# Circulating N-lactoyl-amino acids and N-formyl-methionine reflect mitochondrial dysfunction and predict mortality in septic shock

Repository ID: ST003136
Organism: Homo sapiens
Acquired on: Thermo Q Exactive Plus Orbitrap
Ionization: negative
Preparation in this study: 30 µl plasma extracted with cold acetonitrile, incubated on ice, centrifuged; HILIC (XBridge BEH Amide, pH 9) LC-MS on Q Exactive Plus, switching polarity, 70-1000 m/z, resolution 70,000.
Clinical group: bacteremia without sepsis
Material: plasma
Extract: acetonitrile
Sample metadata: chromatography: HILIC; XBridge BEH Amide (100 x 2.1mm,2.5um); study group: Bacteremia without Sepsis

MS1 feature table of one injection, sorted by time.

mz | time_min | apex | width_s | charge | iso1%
123.949 | 3.69 | 1.2e5 | 27 | - | -
125.946 | 3.69 | 1.1e5 | 25 | - | -
286.115 | 3.69 | 1.1e5 | 7 | - | -
301.078 | 3.69 | 1.1e5 | 5 | - | -
108.920 | 3.69 | 9.3e4 | 16 | - | -
120.049 | 3.69 | 9.2e4 | 11 | - | -
125.036 | 3.69 | 9.0e4 | 16 | - | -
264.102 | 3.69 | 8.9e4 | 6 | - | -
106.923 | 3.69 | 8.4e4 | 20 | - | -
121.033 | 3.69 | 8.2e4 | 9 | - | -
127.051 | 3.69 | 8.1e4 | 7 | - | -
123.049 | 3.69 | 7.2e4 | 15 | - | -
836.009 | 3.69 | 6.9e4 | 10 | 1 | 60
269.212 | 3.69 | 6.5e4 | 21 | - | -
837.340 | 3.69 | 6.0e4 | 6 | - | -
123.020 | 3.69 | 5.8e4 | 21 | - | -
121.045 | 3.69 | 5.8e4 | 7 | - | -
838.672 | 3.69 | 5.6e4 | 16 | 3 | 84
288.779 | 3.69 | 5.3e4 | 14 | - | -
695.999 | 3.69 | 5.2e4 | 13 | - | -
138.020 | 3.69 | 5.1e4 | 26 | - | -
201.113 | 3.69 | 5.0e4 | 10 | - | -
232.020 | 3.69 | 5.0e4 | 9 | - | -
126.056 | 3.69 | 5.0e4 | 11 | - | -
355.985 | 3.69 | 4.7e4 | 7 | - | -
170.046 | 3.69 | 4.6e4 | 7 | - | -
462.990 | 3.69 | 4.4e4 | 5 | - | -
696.665 | 3.69 | 4.4e4 | 11 | - | -
840.003 | 3.69 | 4.3e4 | 14 | - | -
91.967 | 3.69 | 4.2e4 | 30 | - | -
695.333 | 3.69 | 4.2e4 | 19 | - | -
301.983 | 3.69 | 4.0e4 | 7 | - | -
248.980 | 3.69 | 3.8e4 | 13 | - | -
138.031 | 3.69 | 3.8e4 | 12 | - | -
331.480 | 3.69 | 3.6e4 | 14 | - | -
354.986 | 3.69 | 3.6e4 | 10 | - | -
199.970 | 3.69 | 3.6e4 | 15 | - | -
94.991 | 3.69 | 3.5e4 | 10 | - | -
783.672 | 3.69 | 2.9e4 | 13 | - | -
110.986 | 3.69 | 2.9e4 | 6 | - | -
143.046 | 3.69 | 2.8e4 | 7 | - | -
146.046 | 3.69 | 2.7e4 | 7 | - | -
356.983 | 3.69 | 2.6e4 | 16 | - | -
246.983 | 3.69 | 2.4e4 | 16 | - | -
220.938 | 3.69 | 2.3e4 | 19 | - | -
142.051 | 3.71 | 6.7e5 | 12 | 1 | 12
112.999 | 3.71 | 6.4e5 | 10 | 1 | 12
128.035 | 3.71 | 5.9e5 | 10 | - | -
112.986 | 3.71 | 5.1e5 | 11 | - | -
145.051 | 3.71 | 4.1e5 | 9 | - | -
307.048 | 3.71 | 3.8e5 | 5 | - | -
119.045 | 3.71 | 3.2e5 | 12 | - | -
158.082 | 3.71 | 3.0e5 | 10 | - | -
159.066 | 3.71 | 2.8e5 | 9 | - | -
130.051 | 3.71 | 2.3e5 | 12 | - | -
245.013 | 3.71 | 2.2e5 | 5 | - | -
311.071 | 3.71 | 2.2e5 | 6 | - | -
166.018 | 3.71 | 2.1e5 | 6 | - | -
187.098 | 3.71 | 2.1e5 | 10 | - | -
182.028 | 3.71 | 1.7e5 | 5 | - | -
196.048 | 3.71 | 1.7e5 | 4 | - | -
112.015 | 3.71 | 1.6e5 | 14 | - | -
167.066 | 3.71 | 1.5e5 | 7 | - | -
222.077 | 3.71 | 1.3e5 | 4 | - | -
178.051 | 3.71 | 1.3e5 | 11 | - | -
157.062 | 3.71 | 1.1e5 | 11 | - | -
137.024 | 3.71 | 8.9e4 | 20 | - | -
114.056 | 3.71 | 8.8e4 | 14 | - | -
128.010 | 3.71 | 8.5e4 | 9 | - | -
196.029 | 3.71 | 8.3e4 | 6 | - | -
171.066 | 3.71 | 8.1e4 | 14 | - | -
180.067 | 3.71 | 7.9e4 | 5 | - | -
156.030 | 3.71 | 7.4e4 | 9 | - | -
185.082 | 3.71 | 7.3e4 | 11 | - | -
157.051 | 3.71 | 7.3e4 | 20 | - | -
143.035 | 3.71 | 6.7e4 | 12 | - | -
156.067 | 3.71 | 6.4e4 | 18 | - | -
133.061 | 3.71 | 5.2e4 | 11 | - | -
303.233 | 3.71 | 4.0e4 | 11 | - | -
140.035 | 3.71 | 3.6e4 | 14 | - | -
126.020 | 3.71 | 3.3e4 | 11 | - | -
120.038 | 3.71 | 3.0e4 | 10 | - | -
100.041 | 3.71 | 2.8e4 | 11 | - | -
112.004 | 3.71 | 2.5e4 | 16 | - | -
129.056 | 3.73 | 6.3e5 | 24 | 1 | 7
102.028 | 3.73 | 5.8e5 | 5 | - | -
144.030 | 3.73 | 5.5e5 | 5 | - | -
126.987 | 3.73 | 4.5e5 | 7 | - | -
74.025 | 3.73 | 4.0e5 | 17 | - | -
144.067 | 3.73 | 3.3e5 | 10 | 1 | 12
275.024 | 3.73 | 3.1e5 | 4 | - | -
283.265 | 3.73 | 2.9e5 | 21 | 1 | 18
189.004 | 3.73 | 2.5e5 | 7 | - | -
207.014 | 3.73 | 2.4e5 | 11 | - | -
145.014 | 3.73 | 2.4e5 | 13 | - | -
129.036 | 3.73 | 2.3e5 | 5 | - | -
94.981 | 3.73 | 2.2e5 | 5 | - | -
132.055 | 3.73 | 2.2e5 | 4 | - | -
210.033 | 3.73 | 1.9e5 | 4 | - | -
167.046 | 3.73 | 1.8e5 | 7 | - | -
186.114 | 3.73 | 1.8e5 | 7 | - | -
251.021 | 3.73 | 1.6e5 | 5 | - | -
281.249 | 3.73 | 1.6e5 | 21 | - | -
279.233 | 3.73 | 1.5e5 | 17 | - | -
192.981 | 3.73 | 1.5e5 | 4 | - | -
79.957 | 3.73 | 1.3e5 | 5 | - | -
231.992 | 3.73 | 1.3e5 | 4 | - | -
252.080 | 3.73 | 1.2e5 | 4 | - | -
147.066 | 3.73 | 1.2e5 | 5 | - | -
284.991 | 3.73 | 1.1e5 | 7 | - | -
195.033 | 3.73 | 1.1e5 | 6 | - | -
288.010 | 3.73 | 1.1e5 | 6 | - | -
254.040 | 3.73 | 1.0e5 | 5 | - | -
112.041 | 3.73 | 1.0e5 | 19 | - | -
481.245 | 3.73 | 9.9e4 | 5 | - | -
91.051 | 3.73 | 9.8e4 | 20 | - | -
217.035 | 3.73 | 9.8e4 | 4 | - | -
136.863 | 3.73 | 9.7e4 | 43 | - | -
159.030 | 3.73 | 9.2e4 | 15 | - | -
206.018 | 3.73 | 6.3e4 | 10 | - | -
253.218 | 3.73 | 5.5e4 | 26 | - | -
141.031 | 3.73 | 5.4e4 | 24 | - | -
137.987 | 3.73 | 5.4e4 | 7 | - | -
310.660 | 3.73 | 5.1e4 | 11 | - | -
99.046 | 3.73 | 4.4e4 | 9 | - | -
124.040 | 3.73 | 4.3e4 | 27 | - | -
140.046 | 3.73 | 3.6e4 | 12 | - | -
172.098 | 3.73 | 3.5e4 | 14 | - | -
169.087 | 3.73 | 3.5e4 | 20 | - | -
297.244 | 3.73 | 3.4e4 | 19 | - | -
156.912 | 3.73 | 3.3e4 | 10 | - | -
322.126 | 3.73 | 3.2e4 | 9 | - | -
154.026 | 3.73 | 3.2e4 | 14 | - | -
233.045 | 3.73 | 3.1e4 | 10 | - | -
134.036 | 3.73 | 3.0e4 | 19 | - | -
185.118 | 3.73 | 2.4e4 | 18 | - | -
199.098 | 3.73 | 2.4e4 | 15 | - | -
115.040 | 3.75 | 4.8e5 | 17 | - | -
111.045 | 3.75 | 1.9e5 | 5 | - | -
314.056 | 3.75 | 1.8e5 | 5 | - | -
180.034 | 3.75 | 1.2e5 | 5 | - | -
143.071 | 3.75 | 9.9e4 | 36 | - | -
316.660 | 3.75 | 9.6e4 | 10 | - | -
395.128 | 3.75 | 9.3e4 | 7 | - | -
328.998 | 3.75 | 7.4e4 | 9 | - | -
171.103 | 3.75 | 7.2e4 | 30 | - | -
110.025 | 3.75 | 7.2e4 | 29 | - | -
257.925 | 3.75 | 7.2e4 | 9 | - | -
287.124 | 3.75 | 5.8e4 | 5 | - | -
113.061 | 3.75 | 5.1e4 | 20 | - | -
332.017 | 3.75 | 5.0e4 | 5 | - | -
328.002 | 3.75 | 5.0e4 | 6 | - | -
94.972 | 3.75 | 4.5e4 | 12 | - | -
409.995 | 3.75 | 4.2e4 | 5 | - | -
277.942 | 3.75 | 3.9e4 | 11 | - | -
241.218 | 3.75 | 3.6e4 | 21 | - | -
159.103 | 3.75 | 3.2e4 | 20 | - | -
330.919 | 3.77 | 6.1e5 | 11 | 1 | 25
252.942 | 3.77 | 5.0e5 | 11 | - | -
139.007 | 3.77 | 2.6e5 | 5 | - | -
100.004 | 3.77 | 2.1e5 | 12 | - | -
254.939 | 3.77 | 2.1e5 | 11 | - | -
329.923 | 3.77 | 1.3e5 | 16 | - | -
230.997 | 3.77 | 1.1e5 | 4 | - | -
243.160 | 3.77 | 9.9e4 | 7 | - | -
88.041 | 3.77 | 8.0e4 | 21 | - | -
356.916 | 3.77 | 7.7e4 | 12 | - | -
128.047 | 3.77 | 7.4e4 | 6 | - | -
278.938 | 3.77 | 7.1e4 | 15 | - | -
122.025 | 3.77 | 7.0e4 | 44 | - | -
380.906 | 3.77 | 6.1e4 | 9 | - | -
305.055 | 3.77 | 5.9e4 | 7 | - | -
406.976 | 3.77 | 5.8e4 | 7 | - | -
300.968 | 3.77 | 5.1e4 | 12 | - | -
253.145 | 3.77 | 5.1e4 | 13 | - | -
259.921 | 3.77 | 4.9e4 | 33 | - | -
116.072 | 3.77 | 4.6e4 | 20 | - | -
267.035 | 3.77 | 3.9e4 | 14 | - | -
312.909 | 3.80 | 3.1e5 | 7 | 1 | 27
325.166 | 3.80 | 1.5e5 | 6 | - | -
113.025 | 3.80 | 1.4e5 | 10 | - | -
99.020 | 3.80 | 1.1e5 | 36 | - | -
143.131 | 3.80 | 1.0e5 | 5 | - | -
327.163 | 3.80 | 9.5e4 | 6 | - | -
311.912 | 3.80 | 7.1e4 | 5 | - | -
208.062 | 3.80 | 6.8e4 | 12 | - | -
500.279 | 3.80 | 6.1e4 | 7 | - | -
345.156 | 3.80 | 5.7e4 | 12 | - | -
187.121 | 3.80 | 5.6e4 | 5 | - | -
136.052 | 3.80 | 5.0e4 | 21 | - | -
297.652 | 3.80 | 4.2e4 | 9 | - | -
303.002 | 3.82 | 9.2e4 | 9 | - | -
289.189 | 3.82 | 8.7e4 | 6 | - | -
232.976 | 3.82 | 8.2e4 | 6 | - | -
125.900 | 3.82 | 6.7e4 | 15 | - | -
290.644 | 3.82 | 6.0e4 | 9 | - | -
359.152 | 3.82 | 5.1e4 | 7 | - | -
160.936 | 3.84 | 5.2e5 | 5 | - | -
210.932 | 3.84 | 4.4e5 | 7 | - | -
100.023 | 3.84 | 3.9e5 | 6 | - | -
300.019 | 3.84 | 3.3e5 | 5 | - | -
144.013 | 3.84 | 2.4e5 | 6 | - | -
234.931 | 3.84 | 1.3e5 | 10 | - | -
159.939 | 3.84 | 1.3e5 | 5 | - | -
242.044 | 3.84 | 1.1e5 | 7 | - | -
209.934 | 3.84 | 1.1e5 | 10 | - | -
303.652 | 3.84 | 9.8e4 | 7 | - | -
92.925 | 3.84 | 9.5e4 | 9 | - | -
158.871 | 3.84 | 8.4e4 | 9 | - | -
92.931 | 3.84 | 7.8e4 | 7 | - | -
314.151 | 3.84 | 7.8e4 | 10 | - | -
114.935 | 3.84 | 7.1e4 | 20 | - | -
92.931 | 3.84 | 7.0e4 | 10 | - | -
144.103 | 3.84 | 6.7e4 | 7 | - | -
160.868 | 3.84 | 6.6e4 | 10 | - | -
214.997 | 3.84 | 6.4e4 | 22 | - | -
262.039 | 3.84 | 5.9e4 | 5 | - | -
236.928 | 3.84 | 5.1e4 | 35 | - | -
95.953 | 3.84 | 4.5e4 | 6 | - | -
130.889 | 3.84 | 4.4e4 | 6 | - | -
211.931 | 3.84 | 3.9e4 | 5 | - | -
177.041 | 3.84 | 3.6e4 | 17 | - | -
631.241 | 3.84 | 3.5e4 | 5 | - | -
197.046 | 3.84 | 3.1e4 | 9 | - | -
196.843 | 3.84 | 2.7e4 | 11 | - | -
168.832 | 3.86 | 5.0e5 | 7 | - | -
220.971 | 3.86 | 4.5e5 | 10 | - | -
132.900 | 3.86 | 4.3e5 | 7 | - | -
224.028 | 3.86 | 3.1e5 | 7 | - | -
115.015 | 3.86 | 3.1e5 | 11 | - | -
267.074 | 3.86 | 3.0e5 | 6 | - | -
345.165 | 3.86 | 2.6e5 | 5 | - | -
343.995 | 3.86 | 2.2e5 | 7 | - | -
526.762 | 3.86 | 2.1e5 | 5 | - | -
222.968 | 3.86 | 2.1e5 | 7 | - | -
238.913 | 3.86 | 2.0e5 | 5 | - | -
195.906 | 3.86 | 1.9e5 | 10 | - | -
159.845 | 3.86 | 1.8e5 | 9 | - | -
303.050 | 3.86 | 1.8e5 | 6 | - | -
161.842 | 3.86 | 1.8e5 | 10 | - | -
309.652 | 3.86 | 1.5e5 | 7 | 2 | 25
181.072 | 3.86 | 1.5e5 | 9 | - | -
117.929 | 3.86 | 1.5e5 | 8 | - | -
597.365 | 3.86 | 1.5e5 | 5 | - | -
128.999 | 3.86 | 1.1e5 | 5 | - | -
138.890 | 3.86 | 1.0e5 | 6 | - | -
157.037 | 3.86 | 9.3e4 | 8 | - | -
236.103 | 3.86 | 9.0e4 | 7 | - | -
132.030 | 3.86 | 8.8e4 | 7 | - | -
296.644 | 3.86 | 8.4e4 | 7 | - | -
168.858 | 3.86 | 8.4e4 | 10 | - | -
248.064 | 3.86 | 8.0e4 | 11 | - | -
170.829 | 3.86 | 7.0e4 | 9 | - | -
236.953 | 3.86 | 6.8e4 | 13 | - | -
129.092 | 3.86 | 6.8e4 | 21 | - | -
316.890 | 3.86 | 6.7e4 | 12 | - | -
156.044 | 3.86 | 6.5e4 | 7 | - | -
302.644 | 3.86 | 6.4e4 | 11 | - | -
192.911 | 3.86 | 6.4e4 | 10 | - | -
165.838 | 3.86 | 6.3e4 | 9 | - | -
179.056 | 3.86 | 5.9e4 | 12 | - | -
259.113 | 3.86 | 5.9e4 | 7 | - | -
280.937 | 3.86 | 5.7e4 | 15 | - | -
315.652 | 3.86 | 5.6e4 | 9 | - | -
227.022 | 3.86 | 4.9e4 | 5 | - | -
308.644 | 3.86 | 4.9e4 | 6 | - | -
118.927 | 3.86 | 4.5e4 | 12 | - | -
221.970 | 3.86 | 4.3e4 | 10 | - | -
185.954 | 3.86 | 4.0e4 | 23 | - | -
114.031 | 3.86 | 3.9e4 | 10 | - | -
84.951 | 3.88 | 6.0e5 | 10 | - | -
210.843 | 3.88 | 5.9e5 | 11 | - | -
219.037 | 3.88 | 5.8e5 | 5 | - | -
276.978 | 3.88 | 5.3e5 | 6 | - | -
511.292 | 3.88 | 5.0e5 | 5 | - | -
208.845 | 3.88 | 4.5e5 | 10 | - | -
246.992 | 3.88 | 4.5e5 | 6 | - | -
98.967 | 3.88 | 4.2e5 | 17 | - | -
235.069 | 3.88 | 3.2e5 | 5 | - | -
158.021 | 3.88 | 3.2e5 | 9 | - | -
212.840 | 3.88 | 3.1e5 | 10 | - | -
191.073 | 3.88 | 3.0e5 | 6 | - | -
157.027 | 3.88 | 2.9e5 | 5 | - | -
154.881 | 3.88 | 2.9e5 | 11 | - | -
249.061 | 3.88 | 2.5e5 | 5 | - | -
174.964 | 3.88 | 2.5e5 | 11 | - | -
215.015 | 3.88 | 2.5e5 | 5 | - | -
208.093 | 3.88 | 2.2e5 | 5 | - | -
130.957 | 3.88 | 2.2e5 | 9 | - | -
272.795 | 3.88 | 2.1e5 | 9 | - | -
229.048 | 3.88 | 2.1e5 | 5 | - | -
268.054 | 3.88 | 2.0e5 | 5 | - | -
286.772 | 3.88 | 2.0e5 | 10 | - | -
147.047 | 3.88 | 2.0e5 | 5 | - | -
278.975 | 3.88 | 2.0e5 | 10 | - | -
181.001 | 3.88 | 1.7e5 | 8 | - | -
221.035 | 3.88 | 1.7e5 | 6 | - | -
371.105 | 3.88 | 1.6e5 | 10 | - | -
186.077 | 3.88 | 1.4e5 | 6 | - | -
121.051 | 3.88 | 1.4e5 | 9 | - | -
294.994 | 3.88 | 1.3e5 | 9 | - | -
226.816 | 3.88 | 1.3e5 | 10 | - | -
275.982 | 3.88 | 1.3e5 | 10 | - | -
173.057 | 3.88 | 1.3e5 | 6 | - | -
255.160 | 3.88 | 1.2e5 | 5 | - | -
131.071 | 3.88 | 1.2e5 | 15 | - | -
237.066 | 3.88 | 1.2e5 | 5 | - | -
153.869 | 3.88 | 1.1e5 | 8 | - | -
275.036 | 3.88 | 1.1e5 | 7 | - | -
261.001 | 3.88 | 1.1e5 | 5 | - | -
159.024 | 3.88 | 1.0e5 | 6 | - | -
233.084 | 3.88 | 9.9e4 | 9 | - | -
329.153 | 3.88 | 9.1e4 | 8 | - | -
231.028 | 3.88 | 8.9e4 | 8 | - | -
277.978 | 3.88 | 8.6e4 | 6 | - | -
163.840 | 3.88 | 7.2e4 | 10 | - | -
228.814 | 3.88 | 7.0e4 | 9 | - | -
288.769 | 3.88 | 7.0e4 | 10 | - | -
132.954 | 3.88 | 6.8e4 | 17 | - | -
173.968 | 3.88 | 6.8e4 | 16 | - | -
271.041 | 3.88 | 6.8e4 | 8 | - | -
442.142 | 3.88 | 6.7e4 | 9 | - | -
382.722 | 3.88 | 6.6e4 | 7 | - | -
127.948 | 3.88 | 6.6e4 | 6 | - | -
87.020 | 3.88 | 6.4e4 | 21 | - | -
300.068 | 3.88 | 6.1e4 | 11 | - | -
373.102 | 3.88 | 6.0e4 | 11 | - | -
214.837 | 3.88 | 6.0e4 | 9 | - | -
301.052 | 3.88 | 5.9e4 | 8 | - | -
342.078 | 3.88 | 5.5e4 | 6 | - | -
670.722 | 3.88 | 5.4e4 | 5 | - | -
173.829 | 3.88 | 5.0e4 | 12 | - | -
130.087 | 3.88 | 4.9e4 | 17 | - | -
237.003 | 3.88 | 4.2e4 | 7 | - | -
279.039 | 3.88 | 4.1e4 | 10 | - | -
155.046 | 3.88 | 4.1e4 | 18 | - | -
242.985 | 3.88 | 4.0e4 | 20 | - | -
217.012 | 3.88 | 3.8e4 | 10 | - | -
187.061 | 3.88 | 3.7e4 | 18 | - | -
300.749 | 3.88 | 3.6e4 | 7 | - | -
273.057 | 3.88 | 3.0e4 | 10 | - | -
170.833 | 3.88 | 2.9e4 | 8 | - | -
283.109 | 3.88 | 2.8e4 | 12 | - | -
270.798 | 3.90 | 6.6e5 | 9 | - | -
266.804 | 3.90 | 6.1e5 | 9 | - | -
199.038 | 3.90 | 5.1e5 | 5 | - | -
173.004 | 3.90 | 4.2e5 | 6 | - | -
197.808 | 3.90 | 3.7e5 | 13 | - | -
169.834 | 3.90 | 3.6e5 | 13 | - | -
326.760 | 3.90 | 3.4e5 | 9 | - | -
328.757 | 3.90 | 2.7e5 | 9 | - | -
284.775 | 3.90 | 2.7e5 | 10 | - | -
330.029 | 3.90 | 1.9e5 | 5 | - | -
476.183 | 3.90 | 1.8e5 | 7 | - | -
324.763 | 3.90 | 1.8e5 | 9 | - | -
282.778 | 3.90 | 1.8e5 | 9 | - | -
171.832 | 3.90 | 1.8e5 | 13 | - | -
384.719 | 3.90 | 1.5e5 | 9 | - | -
175.001 | 3.90 | 1.5e5 | 6 | - | -
293.176 | 3.90 | 1.5e5 | 10 | - | -
386.716 | 3.90 | 1.4e5 | 9 | - | -
444.674 | 3.90 | 1.3e5 | 9 | - | -
342.734 | 3.90 | 1.2e5 | 9 | - | -
344.731 | 3.90 | 1.2e5 | 9 | - | -
442.677 | 3.90 | 1.1e5 | 9 | - | -
446.671 | 3.90 | 1.0e5 | 7 | - | -
402.690 | 3.90 | 1.0e5 | 7 | - | -
502.633 | 3.90 | 9.0e4 | 7 | - | -
388.713 | 3.90 | 8.9e4 | 7 | - | -
400.692 | 3.90 | 8.5e4 | 9 | - | -
224.819 | 3.90 | 8.3e4 | 9 | - | -
398.105 | 3.90 | 8.3e4 | 10 | - | -
460.648 | 3.90 | 8.1e4 | 7 | - | -
155.866 | 3.90 | 7.6e4 | 9 | - | -
458.651 | 3.90 | 7.6e4 | 6 | - | -
251.129 | 3.90 | 7.5e4 | 5 | - | -
504.630 | 3.90 | 7.4e4 | 7 | - | -
518.607 | 3.90 | 7.3e4 | 6 | - | -
500.636 | 3.90 | 7.0e4 | 6 | - | -
578.562 | 3.90 | 6.5e4 | 6 | - | -
462.646 | 3.90 | 6.0e4 | 7 | - | -
520.604 | 3.90 | 5.8e4 | 6 | - | -
346.728 | 3.90 | 5.7e4 | 9 | - | -
340.737 | 3.90 | 5.3e4 | 7 | - | -
274.792 | 3.90 | 5.0e4 | 5 | - | -
562.589 | 3.90 | 5.0e4 | 6 | - | -
404.686 | 3.90 | 5.0e4 | 6 | - | -
221.053 | 3.90 | 4.9e4 | 5 | - | -
516.610 | 3.90 | 4.8e4 | 7 | - | -
201.802 | 3.90 | 4.3e4 | 11 | - | -
297.992 | 3.90 | 3.6e4 | 5 | - | -
231.064 | 3.92 | 4.8e5 | 7 | - | -
241.145 | 3.92 | 1.7e5 | 5 | - | -
233.061 | 3.92 | 1.4e5 | 6 | - | -
330.754 | 3.92 | 1.2e5 | 9 | - | -
198.114 | 3.92 | 5.9e4 | 6 | - | -
171.116 | 3.92 | 4.3e4 | 5 | - | -
576.566 | 3.92 | 4.1e4 | 7 | - | -
398.696 | 3.92 | 3.2e4 | 6 | - | -
167.837 | 3.94 | 3.1e5 | 13 | - | -
